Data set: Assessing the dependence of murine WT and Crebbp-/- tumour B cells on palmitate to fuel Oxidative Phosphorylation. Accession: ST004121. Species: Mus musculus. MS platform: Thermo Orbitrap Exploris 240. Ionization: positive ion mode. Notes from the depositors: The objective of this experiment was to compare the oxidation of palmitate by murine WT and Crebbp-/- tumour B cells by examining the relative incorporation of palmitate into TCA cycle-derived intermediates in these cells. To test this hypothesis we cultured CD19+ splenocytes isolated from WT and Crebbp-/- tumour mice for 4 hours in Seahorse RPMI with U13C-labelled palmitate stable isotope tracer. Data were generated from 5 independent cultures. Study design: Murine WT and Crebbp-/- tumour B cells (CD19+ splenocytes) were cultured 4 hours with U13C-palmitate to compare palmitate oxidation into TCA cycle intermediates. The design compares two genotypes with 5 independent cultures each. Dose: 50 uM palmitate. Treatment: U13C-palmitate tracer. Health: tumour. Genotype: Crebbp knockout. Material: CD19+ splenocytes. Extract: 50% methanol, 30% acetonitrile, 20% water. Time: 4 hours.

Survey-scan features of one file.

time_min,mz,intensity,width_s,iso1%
7.04,456.156,5.5e4,10,-
7.05,401.248,2.1e5,99,-
7.05,434.039,8.4e4,26,-
7.05,416.028,7.5e4,34,-
7.05,226.180,6.1e4,65,-
7.07,383.204,1.0e5,32,-
7.07,275.091,9.1e4,19,-
7.07,262.144,7.1e4,27,-
7.07,277.199,6.7e4,91,-
7.07,229.199,6.1e4,69,-
7.08,194.085,1.5e6,14,-
7.08,162.113,9.8e5,4,-
7.08,120.066,5.8e5,6,-
7.08,425.179,3.8e5,38,-
7.08,160.133,2.1e5,4,-
7.08,486.281,1.5e5,33,-
7.08,223.116,7.5e4,37,-
7.08,336.148,7.0e4,84,-
7.08,370.186,5.8e4,28,-
7.10,401.195,7.1e4,38,-
7.12,547.701,1.1e5,22,-
7.12,212.034,8.2e4,26,-
7.12,214.127,7.5e4,59,-
7.12,248.113,7.4e4,11,-
7.12,467.225,7.4e4,10,70
7.12,255.232,6.0e4,52,-
7.12,463.136,5.8e4,16,-
7.13,462.143,7.4e4,20,-
7.13,192.159,6.6e4,41,-
7.15,157.097,9.0e4,34,-
7.15,252.049,7.9e4,19,-
7.15,289.139,7.2e4,43,-
7.15,84.081,6.8e4,47,-
7.16,424.187,6.6e5,37,17
7.16,339.621,5.8e5,34,-
7.16,339.170,7.6e4,34,-
7.16,369.100,7.5e4,10,-
7.16,234.084,6.8e4,7,-
7.18,445.667,2.1e5,22,-
7.18,384.221,2.0e5,64,-
7.18,128.082,1.9e5,58,-
7.18,212.107,1.5e5,17,-
7.18,224.128,1.2e5,111,-
7.18,176.092,1.1e5,40,-
7.18,405.173,1.0e5,32,-
7.18,429.198,7.3e4,7,-
7.18,502.276,7.2e4,11,-
7.18,438.179,5.9e4,45,-
7.19,263.074,2.4e5,16,-
7.19,474.162,1.9e5,16,-
7.19,241.130,1.2e5,9,-
7.19,118.078,8.3e4,22,-
7.19,407.133,8.2e4,6,-
7.19,236.150,7.4e4,8,-
7.19,536.141,7.2e4,6,-
7.19,235.077,7.2e4,30,-
7.19,410.141,7.0e4,7,-
7.19,586.206,5.9e4,6,-
7.19,564.210,5.7e4,10,-
7.21,102.055,9.0e5,10,-
7.21,656.253,8.5e5,31,30
7.21,74.060,5.8e5,13,-
7.21,331.153,3.4e5,9,-
7.21,187.108,1.8e5,68,-
7.21,551.211,1.5e5,31,-
7.21,290.598,7.3e4,10,-
7.21,394.190,6.3e4,41,-
7.21,143.082,6.2e4,19,-
7.21,587.249,5.8e4,14,-
7.22,250.051,1.2e6,26,-
7.22,172.116,4.2e5,330,-
7.22,447.161,4.2e5,24,17
7.22,375.117,1.9e5,8,-
7.22,164.029,1.3e5,8,-
7.22,434.167,9.0e4,33,-
7.22,328.624,7.5e4,24,-
7.22,216.095,7.0e4,44,-
7.22,136.076,6.2e4,9,-
7.24,276.192,3.6e5,9,17
7.24,461.139,3.4e5,24,-
7.24,340.123,1.6e5,15,-
7.24,487.280,1.5e5,9,31
7.24,427.154,1.3e5,11,-
7.24,442.157,1.2e5,23,-
7.24,336.613,1.1e5,26,37
7.24,216.066,9.8e4,28,-
7.24,616.288,9.6e4,26,-
7.24,406.223,8.1e4,28,-
7.25,186.124,6.9e5,14,-
7.25,658.248,1.0e5,28,-
7.25,89.051,7.1e4,18,-
7.25,234.069,6.5e4,17,-
7.27,212.089,8.0e5,7,-
7.27,195.121,2.6e5,98,-
7.27,92.071,1.1e5,57,-
7.27,251.054,9.2e4,18,-
7.27,492.238,6.8e4,95,-
7.29,388.197,8.2e4,40,-
7.29,340.619,8.2e4,35,-
7.30,148.124,1.4e6,17,7
7.30,405.200,3.0e5,31,23
7.30,212.111,1.0e5,6,-
7.30,315.301,8.6e4,61,-
7.30,87.044,8.1e4,17,-
7.30,315.123,7.9e4,61,-
7.30,285.148,6.1e4,34,-
7.30,613.217,5.9e4,6,-
7.32,191.103,1.5e5,8,-
7.32,381.074,1.4e5,6,-
7.32,402.129,1.0e5,5,-
7.32,117.070,9.7e4,24,-
7.32,507.673,9.1e4,4,-
7.32,592.162,8.6e4,4,-
7.32,252.049,6.0e4,6,-
7.33,570.180,5.7e5,6,18
7.33,359.092,1.8e5,6,-
7.33,169.986,1.7e5,7,-
7.33,349.118,1.4e5,18,-
7.33,695.195,1.2e5,5,-
7.33,506.089,1.0e5,5,-
7.33,500.072,1.0e5,4,-
7.33,785.183,6.9e4,6,-
7.33,230.175,5.6e4,31,-
7.35,484.107,7.4e5,6,10
7.35,574.095,4.2e5,8,21
7.35,524.135,1.1e5,4,-
7.35,527.143,9.9e4,4,-
7.35,290.123,9.1e4,12,-
7.35,401.215,7.5e4,14,-
7.35,314.179,6.1e4,38,-
7.35,166.086,5.8e4,15,-
7.36,420.015,8.2e4,6,-
7.36,820.210,7.1e4,4,-
7.36,481.098,7.0e4,4,-
7.38,212.090,7.7e5,7,-
7.38,398.033,5.3e5,15,-
7.38,859.151,2.8e5,15,-
7.38,734.136,2.3e5,6,-
7.38,178.123,2.1e5,29,-
7.38,337.110,2.0e5,18,-
7.38,273.019,1.0e5,13,-
7.38,400.029,1.0e5,14,-
7.38,795.060,7.0e4,11,-
7.38,370.186,7.0e4,10,-
7.38,243.134,6.9e4,43,-
7.39,587.139,4.5e5,13,17
7.39,164.143,4.0e5,6,-
7.39,712.154,3.5e5,11,24
7.39,247.140,1.4e5,7,-
7.39,371.316,1.3e5,46,-
7.39,212.110,1.2e5,23,-
7.39,837.169,1.0e5,10,-
7.39,210.043,9.2e4,11,-
7.41,514.276,1.2e5,9,-
7.41,810.133,1.1e5,6,-
7.41,691.100,1.0e5,10,-
7.41,76.076,8.6e4,31,-
7.41,212.134,7.4e4,9,-
7.41,212.059,6.6e4,9,-
7.41,85.076,6.0e4,16,-
7.41,567.083,5.6e4,10,-
7.42,648.063,2.7e5,10,21
7.42,757.139,1.8e5,7,-
7.42,876.110,1.7e5,6,-
7.42,593.183,1.4e5,13,-
7.42,718.198,1.4e5,9,-
7.42,628.592,1.4e5,11,-
7.42,329.005,1.2e5,43,-
7.42,245.150,1.1e5,32,-
7.42,108.011,9.4e4,8,-
7.42,808.145,7.0e4,6,-
7.42,393.078,5.6e4,5,-
7.42,167.107,5.5e4,27,-
7.42,182.190,5.5e4,36,-
7.44,501.066,1.3e6,8,11
7.44,626.081,1.0e6,7,14
7.44,376.051,8.3e5,9,9
7.44,143.049,4.7e5,8,-
7.44,632.125,3.5e5,8,21
7.44,518.093,2.8e5,8,-
7.44,751.096,2.8e5,6,-
7.44,133.063,1.9e5,7,-
7.44,257.080,1.8e5,7,-
7.44,127.021,1.4e5,7,-
7.44,325.143,1.1e5,9,-
7.44,344.151,7.0e4,12,-
7.44,643.107,6.7e4,5,-
7.44,898.092,6.6e4,5,-
7.44,816.114,6.4e4,7,-
7.45,86.060,1.4e6,10,6
7.45,773.078,7.4e5,10,19
7.45,507.110,5.1e5,8,12
7.45,114.055,2.1e5,10,-
7.45,133.074,1.7e5,3,-
7.45,882.154,1.3e5,6,-
7.45,152.047,1.1e5,40,-
7.45,854.195,9.6e4,7,-
7.45,525.044,9.1e4,11,-
7.45,585.556,8.6e4,9,-
7.45,404.077,7.5e4,9,-
7.45,270.148,6.7e4,17,-
7.45,204.123,6.4e4,7,-
7.47,174.087,1.5e5,26,-
7.47,212.080,1.5e5,7,-
7.47,212.137,1.4e5,47,-
7.47,109.076,1.3e5,91,-
7.47,301.143,8.7e4,10,-
7.47,167.049,7.8e4,8,-
7.47,236.128,7.3e4,60,-
7.47,270.010,6.9e4,8,-
7.47,163.133,6.8e4,49,-
7.47,211.169,6.3e4,50,-
7.48,212.088,8.1e5,40,-
7.48,523.048,5.4e5,13,-
7.48,715.129,1.8e5,6,-
7.48,413.998,1.4e5,14,-
7.48,362.084,1.0e5,9,-
7.48,840.143,8.6e4,6,-
7.48,636.576,7.2e4,7,-
7.48,398.021,6.1e4,14,-
7.50,462.125,2.6e5,18,-
7.50,590.114,1.8e5,6,-
7.50,676.187,1.1e5,8,-
7.50,336.088,7.7e4,11,-
7.50,779.121,7.5e4,8,-
7.50,394.189,7.4e4,11,-
7.50,119.070,6.5e4,25,-
7.50,629.591,6.5e4,9,-
7.50,816.616,5.9e4,8,-
7.52,465.099,4.0e5,7,16
7.52,215.070,3.8e5,7,-
7.52,215.103,1.5e5,64,-
7.52,469.198,1.3e5,11,-
7.52,438.061,1.0e5,11,-
7.52,801.202,9.6e4,6,-
7.52,366.211,8.8e4,38,-
7.52,735.136,8.4e4,6,-
7.52,860.152,8.2e4,13,-
7.52,529.092,7.5e4,12,-
7.52,430.072,5.8e4,11,-
7.52,91.052,5.7e4,4,-
7.52,239.149,5.6e4,8,-
7.53,93.065,2.8e5,7,-
7.53,609.122,2.2e5,9,-
7.53,144.982,2.0e5,35,-
7.53,472.266,1.8e5,9,36
7.53,861.147,1.1e5,13,-
7.53,566.085,9.4e4,5,-
7.53,481.098,8.6e4,7,-
7.53,330.010,8.4e4,9,-
7.53,283.227,6.8e4,15,-
7.53,328.202,6.6e4,60,-
7.53,314.269,5.8e4,15,-
7.53,554.253,5.6e4,6,-
7.55,148.004,4.5e5,19,-
7.55,230.096,2.1e5,9,-
7.55,551.172,1.5e5,6,-
7.55,136.087,9.5e4,13,-
7.55,329.280,6.7e4,13,-
7.55,524.134,6.0e4,6,-
7.55,172.097,5.7e4,10,-
7.55,204.995,5.6e4,23,-
7.56,343.164,1.4e6,7,12
7.56,133.074,8.5e5,6,-
7.56,484.107,7.4e5,9,-
7.56,486.102,1.4e5,6,-
7.56,280.092,1.3e5,7,-
7.56,299.160,9.8e4,23,-
7.56,114.066,8.8e4,11,-
7.56,208.133,7.8e4,8,-
7.56,500.071,7.5e4,9,-
7.56,631.104,7.1e4,6,-
7.56,246.022,7.1e4,22,-
7.56,212.122,6.4e4,19,-
7.56,421.233,5.9e4,21,-
7.56,492.089,5.7e4,6,-
7.58,164.143,4.2e5,68,-
7.58,359.092,2.2e5,12,-
7.58,132.098,1.1e5,6,-
7.58,527.143,1.0e5,7,45
7.58,673.213,9.9e4,10,-
7.58,589.651,8.9e4,6,-
7.58,632.687,6.4e4,8,-
7.58,401.195,6.1e4,9,-
7.58,192.159,5.8e4,28,-
7.58,298.097,5.6e4,7,-
7.58,295.001,5.5e4,11,-
7.59,506.089,1.3e5,8,-
7.59,695.195,1.3e5,8,-
7.59,464.636,1.1e5,7,-
7.59,486.281,7.7e4,12,-
7.59,421.174,7.4e4,10,-
7.59,820.209,7.0e4,6,-
7.59,475.627,6.9e4,6,-
7.59,294.134,6.3e4,43,-
7.59,217.107,6.1e4,15,-
7.59,375.057,5.5e4,9,-
7.61,570.180,5.9e5,11,20
7.61,169.986,2.7e5,12,-
7.61,198.124,1.2e5,26,-
7.61,425.363,7.3e4,64,-
7.61,383.205,5.9e4,19,-
7.62,250.051,1.0e6,29,-
7.62,367.165,3.5e5,29,-
7.62,110.071,2.0e5,34,-
7.62,381.074,1.7e5,11,-
7.62,507.672,1.3e5,15,-
7.62,405.190,9.8e4,21,-
7.62,193.095,8.0e4,12,-
7.64,129.066,3.3e5,10,-
7.64,381.145,1.8e5,7,-
7.64,592.162,1.3e5,7,-
7.64,216.066,9.3e4,30,-
7.64,616.288,7.4e4,10,-
7.64,225.185,6.5e4,18,-
7.64,112.076,6.3e4,16,-
7.65,170.058,4.8e5,9,-
7.65,291.069,1.2e5,11,-
7.65,427.154,8.3e4,22,-
7.65,256.059,7.7e4,8,-
7.65,211.169,6.6e4,11,-
7.67,405.200,2.9e5,12,25
7.67,413.119,7.4e4,11,-
7.67,518.663,6.9e4,12,-
7.67,157.097,6.3e4,39,-
7.67,551.211,6.1e4,13,72
7.69,186.124,6.2e5,4,-
7.69,106.086,3.2e5,13,-
7.69,251.054,9.2e4,20,-
7.69,243.134,7.7e4,37,-
7.69,125.071,6.2e4,67,-
7.70,217.130,1.0e6,8,8
7.70,219.136,8.9e5,8,6
7.70,103.087,6.2e5,4,-
7.70,98.071,5.5e5,4,-
7.70,110.027,4.9e5,7,-
7.70,657.256,2.1e5,12,-
7.70,321.115,1.2e5,7,-
7.70,178.059,8.1e4,14,-
7.70,340.123,8.1e4,20,-
7.70,554.185,6.4e4,5,-
7.70,166.975,6.1e4,7,-
7.70,111.092,5.5e4,11,-
7.72,405.209,1.8e5,7,-
7.72,202.107,5.7e4,41,-
7.73,658.248,1.1e5,14,-
7.73,445.667,1.0e5,14,-
7.73,340.619,6.8e4,10,-
7.73,275.091,6.6e4,10,-
7.73,336.613,6.2e4,8,-
7.75,84.044,1.5e6,4,-
7.75,656.253,8.2e5,14,-
7.75,186.124,5.4e5,4,-
7.75,339.621,3.9e5,12,-
7.75,461.139,3.1e5,16,-
7.75,550.709,2.0e5,9,-
7.75,613.216,1.0e5,17,-
7.75,97.040,7.3e4,43,-
7.75,587.750,6.8e4,9,-
7.76,402.128,4.2e5,11,-
7.76,423.647,1.4e5,10,-
7.76,399.120,1.0e5,9,-
7.76,147.064,9.1e4,12,-
7.76,258.153,7.1e4,10,-
7.76,380.134,6.6e4,11,-
7.76,113.084,5.9e4,64,-
7.76,212.075,5.7e4,17,-
7.78,148.073,7.6e5,4,-
7.78,591.234,2.1e5,11,30
7.78,331.093,1.9e5,8,-
7.78,226.050,1.8e5,10,-
7.78,527.143,1.0e5,6,-
7.78,434.039,6.5e4,10,-
7.78,353.075,6.5e4,4,-
7.78,350.327,6.0e4,37,-
7.79,147.072,7.2e5,6,-
7.79,191.040,4.9e5,12,-
7.79,337.110,2.2e5,8,-
7.79,505.161,1.6e5,9,-
7.79,447.692,1.2e5,30,-
7.79,499.144,1.2e5,6,-
7.79,548.198,1.0e5,8,-
7.79,396.111,9.9e4,11,-
7.79,416.028,8.7e4,18,-
7.79,238.107,7.7e4,6,-
7.79,255.196,7.5e4,66,-
7.79,210.072,6.4e4,11,-
7.79,548.185,6.2e4,6,-
7.79,304.103,6.2e4,14,-
7.79,130.070,5.6e4,6,-
7.81,186.124,8.2e5,9,-
7.81,212.089,6.7e5,18,-
7.81,666.133,3.0e5,10,29
7.81,223.144,2.8e5,45,-
7.81,343.165,2.0e5,5,-
7.81,270.148,1.8e5,6,-
7.81,151.090,1.3e5,11,-
7.81,212.108,1.2e5,6,-
7.81,189.123,1.2e5,10,-
7.81,212.112,1.1e5,9,-
